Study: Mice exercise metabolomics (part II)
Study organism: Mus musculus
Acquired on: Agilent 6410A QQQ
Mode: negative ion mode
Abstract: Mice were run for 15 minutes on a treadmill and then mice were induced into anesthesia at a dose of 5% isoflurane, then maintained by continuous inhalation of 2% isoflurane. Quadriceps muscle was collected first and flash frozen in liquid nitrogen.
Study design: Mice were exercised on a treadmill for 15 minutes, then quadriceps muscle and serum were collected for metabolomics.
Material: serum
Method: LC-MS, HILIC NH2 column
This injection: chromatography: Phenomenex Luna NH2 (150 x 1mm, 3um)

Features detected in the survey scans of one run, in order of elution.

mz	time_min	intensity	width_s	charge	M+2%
255.827	27.71	1.5e3	25	-	-
192.073	27.71	9.6e2	34	-	-
470.263	27.71	6.8e2	26	-	-
332.923	27.73	1.1e3	16	-	-
335.907	27.73	9.5e2	11	-	-
280.992	27.73	8.1e2	11	-	-
129.099	27.73	6.9e2	9	-	-
261.067	27.75	2.0e3	19	-	-
272.893	27.75	1.7e3	16	-	-
214.925	27.75	1.6e3	14	-	-
174.069	27.75	9.7e2	14	-	-
199.814	27.75	9.0e2	16	-	-
293.180	27.75	7.7e2	8	-	-
227.212	27.76	1.5e3	16	-	-
197.818	27.76	1.5e3	14	-	-
257.830	27.78	1.4e3	19	-	-
314.915	27.80	1.4e3	16	-	-
329.927	27.80	7.3e2	18	-	-
515.282	27.80	7.1e2	15	-	-
209.939	27.81	2.1e3	32	-	-
196.910	27.81	1.5e3	21	-	-
447.276	27.81	8.4e2	9	-	-
234.007	27.81	7.5e2	12	-	-
370.876	27.81	6.9e2	17	-	-
59.018	27.83	1.0e3	40	-	-
274.056	27.83	9.6e2	23	-	-
280.988	27.83	9.6e2	24	-	-
461.282	27.83	8.1e2	17	-	-
209.068	27.85	1.0e3	15	-	-
199.172	27.85	9.8e2	9	-	-
313.914	27.85	9.4e2	23	-	-
195.037	27.85	9.2e2	11	-	-
219.848	27.85	8.6e2	24	-	-
162.842	27.85	8.2e2	6	-	-
221.847	27.85	8.0e2	38	-	-
329.094	27.85	7.2e2	8	-	-
297.826	27.86	9.9e2	11	-	-
330.924	27.88	2.3e3	16	-	-
197.812	27.88	2.0e3	70	-	-
235.187	27.88	1.8e3	21	-	-
